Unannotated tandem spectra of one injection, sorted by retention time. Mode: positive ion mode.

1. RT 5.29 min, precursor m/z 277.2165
Mass | abundance
---: | ---:
67.0549 | 35
79.0548 | 55
81.0704 | 40
93.0703 | 100
95.0860 | 37
107.0859 | 73
121.1014 | 73
135.1169 | 71
149.1326 | 35
277.2166 | 21

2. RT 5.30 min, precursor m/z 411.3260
Mass | abundance
---: | ---:
109.1015 | 100
121.1014 | 42
127.1119 | 86
145.1012 | 41
147.1168 | 50
159.1168 | 60
171.1168 | 56
173.1325 | 56
215.1794 | 48
325.2524 | 55

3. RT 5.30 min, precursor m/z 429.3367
Mass | abundance
---: | ---:
95.0859 | 57
107.0858 | 60
109.1015 | 74
121.1014 | 70
135.1169 | 66
147.1169 | 100
159.1169 | 72
161.1325 | 72
171.1168 | 79
173.1325 | 74

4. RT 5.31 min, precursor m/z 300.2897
Mass | abundance
---: | ---:
57.0706 | 17
58.0658 | 38
64.0763 | 3
71.0861 | 12
85.1016 | 7
104.0709 | 64
300.2895 | 100

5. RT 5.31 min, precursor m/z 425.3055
Mass | abundance
---: | ---:
64.0450 | 70
81.0704 | 68
95.0861 | 76
107.0858 | 91
109.1015 | 100
121.1014 | 71
127.1119 | 73
133.1013 | 68
147.1168 | 65
159.1167 | 73

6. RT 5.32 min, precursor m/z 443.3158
Mass | abundance
---: | ---:
81.0705 | 31
93.0703 | 26
95.0861 | 38
107.0859 | 100
109.1016 | 47
121.1014 | 45
127.1121 | 33
133.1013 | 43
147.1169 | 30
159.1167 | 34

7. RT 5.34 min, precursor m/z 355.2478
Mass | abundance
---: | ---:
67.0549 | 52
81.0704 | 100
93.0704 | 43
95.0859 | 89
107.0858 | 36
109.1014 | 31
121.1014 | 49
133.1013 | 27
135.1169 | 37
175.1120 | 26

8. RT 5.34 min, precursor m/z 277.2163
Mass | abundance
---: | ---:
67.0549 | 29
79.0548 | 57
81.0704 | 43
93.0703 | 100
95.0860 | 33
107.0859 | 68
109.1014 | 20
121.1014 | 67
135.1169 | 66
149.1324 | 29

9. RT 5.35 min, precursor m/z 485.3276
Mass | abundance
---: | ---:
64.0531 | 56
69.0705 | 34
81.0705 | 67
95.0859 | 81
107.0858 | 100
109.1014 | 73
119.0858 | 39
121.1014 | 47
123.1169 | 30
145.1012 | 41

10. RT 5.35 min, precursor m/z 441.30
Mass | abundance
---: | ---:
71.0498 | 20
81.0704 | 43
95.0860 | 27
107.0859 | 35
109.1015 | 25
121.1013 | 19
127.1119 | 25
283.1693 | 100
301.1799 | 34
337.2156 | 32

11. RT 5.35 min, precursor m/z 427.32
Mass | abundance
---: | ---:
71.0498 | 55
95.0860 | 25
107.0858 | 37
109.1014 | 49
121.1013 | 25
127.1119 | 100
147.1166 | 20
301.2161 | 67
341.2472 | 24
409.3106 | 20

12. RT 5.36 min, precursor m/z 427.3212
Mass | abundance
---: | ---:
71.0498 | 62
107.0859 | 33
109.1015 | 45
121.1014 | 21
127.1119 | 100
133.1014 | 18
287.2003 | 19
301.2160 | 61
302.2195 | 29
341.2473 | 24

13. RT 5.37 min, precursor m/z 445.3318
Mass | abundance
---: | ---:
81.0706 | 42
95.0861 | 65
107.0860 | 100
109.1017 | 78
121.1017 | 59
127.1119 | 45
133.1014 | 53
147.1172 | 62
159.1169 | 45
173.1331 | 41

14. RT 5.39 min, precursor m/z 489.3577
Mass | abundance
---: | ---:
81.0705 | 58
95.0861 | 67
107.0860 | 100
109.1017 | 62
119.0860 | 49
121.1016 | 63
133.1017 | 44
159.1173 | 46
173.1328 | 38
185.1326 | 44

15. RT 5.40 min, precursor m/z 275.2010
Mass | abundance
---: | ---:
81.0705 | 38
91.0548 | 49
95.0861 | 28
105.0704 | 78
119.0859 | 53
131.0859 | 28
133.1014 | 100
145.1014 | 29
147.1171 | 60
275.2008 | 86

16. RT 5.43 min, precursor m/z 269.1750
Mass | abundance
---: | ---:
57.0342 | 37
67.0549 | 71
69.0705 | 30
79.0548 | 34
81.0704 | 100
83.0861 | 27
93.0703 | 73
95.0860 | 33
107.0859 | 46
149.1325 | 27

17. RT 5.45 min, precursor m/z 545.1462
Mass | abundance
---: | ---:
427.0823 | 27
429.1016 | 21
441.1001 | 13
445.0929 | 31
456.0846 | 19
459.1089 | 100
460.1133 | 23
470.1007 | 19
471.1087 | 41
487.1038 | 56

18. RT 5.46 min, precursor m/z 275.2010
Mass | abundance
---: | ---:
81.0706 | 46
91.0549 | 54
93.0706 | 34
95.0861 | 33
105.0705 | 87
107.0861 | 34
119.0861 | 82
133.1016 | 100
147.1172 | 70
275.2011 | 89

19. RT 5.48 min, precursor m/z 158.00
Mass | abundance
---: | ---:
55.9351 | 9
74.9380 | 16
76.9335 | 10
78.9975 | 18
97.0079 | 30
106.9922 | 93
115.9642 | 48
117.9596 | 30
125.0026 | 100
128.9508 | 10

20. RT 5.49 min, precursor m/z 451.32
Mass | abundance
---: | ---:
64.0503 | 38
69.0705 | 41
81.0704 | 70
95.0860 | 100
107.0859 | 79
109.1015 | 69
119.0856 | 50
121.1013 | 59
135.1168 | 40
311.1990 | 39

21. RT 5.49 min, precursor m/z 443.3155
Mass | abundance
---: | ---:
81.0703 | 63
95.0859 | 68
107.0858 | 99
109.1015 | 83
121.1014 | 60
127.1119 | 87
133.1013 | 80
135.1169 | 59
147.1170 | 100
159.1169 | 65

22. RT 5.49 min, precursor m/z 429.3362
Mass | abundance
---: | ---:
107.0858 | 67
109.1015 | 69
121.1013 | 57
127.1119 | 100
133.1013 | 73
135.1169 | 64
147.1169 | 65
159.1169 | 69
161.1324 | 58
173.1324 | 67

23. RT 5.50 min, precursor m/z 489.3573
Mass | abundance
---: | ---:
81.0704 | 67
95.0859 | 87
107.0858 | 100
109.1015 | 81
119.0858 | 41
121.1013 | 46
123.0806 | 41
133.1013 | 50
159.1168 | 37
165.0911 | 50

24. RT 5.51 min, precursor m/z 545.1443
Mass | abundance
---: | ---:
427.0803 | 29
429.0990 | 23
441.0982 | 17
445.0914 | 28
456.0828 | 20
459.1068 | 100
460.1114 | 22
470.0992 | 20
471.1072 | 39
487.1020 | 59

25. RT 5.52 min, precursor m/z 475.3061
Mass | abundance
---: | ---:
71.0498 | 24
81.0705 | 20
95.0860 | 29
107.0861 | 34
109.1018 | 24
135.0446 | 26
147.1172 | 18
187.1121 | 19
257.1538 | 100
275.1649 | 41

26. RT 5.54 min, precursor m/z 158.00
Mass | abundance
---: | ---:
74.9382 | 20
76.9336 | 10
78.9977 | 18
97.0081 | 31
106.9924 | 96
115.9645 | 50
117.9599 | 32
125.0029 | 100
128.9510 | 11
133.9749 | 9

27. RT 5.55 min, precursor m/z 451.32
Mass | abundance
---: | ---:
67.0550 | 34
69.0706 | 29
81.0705 | 63
95.0861 | 82
107.0860 | 52
109.1016 | 100
119.0858 | 32
121.1015 | 38
135.1170 | 31
137.1328 | 30

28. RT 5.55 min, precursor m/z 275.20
Mass | abundance
---: | ---:
67.0550 | 39
81.0705 | 47
91.0549 | 41
105.0703 | 100
107.0860 | 47
119.0859 | 86
133.1015 | 78
147.1171 | 58
149.0963 | 47
275.2007 | 84

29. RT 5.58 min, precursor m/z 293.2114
Mass | abundance
---: | ---:
57.0706 | 100
81.0704 | 69
85.0653 | 69
93.0703 | 39
105.0701 | 54
107.0857 | 40
137.0960 | 39
151.1118 | 39
175.1118 | 52
191.1427 | 97

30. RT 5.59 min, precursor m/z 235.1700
Mass | abundance
---: | ---:
57.0708 | 32
123.0446 | 2
179.1072 | 46
180.1105 | 4
219.1382 | 2
235.1699 | 100

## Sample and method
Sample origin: Euphorbiaceae
Acquired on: Q-Exactive Plus
Preparation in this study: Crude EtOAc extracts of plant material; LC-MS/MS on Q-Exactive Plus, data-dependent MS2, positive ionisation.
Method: Q-Exactive Plus, ddMS2, positive mode
Extract: ethyl acetate
Material: plant crude extract
Setting: New Caledonia
Data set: New Caledonian Euphorbiaceae part2
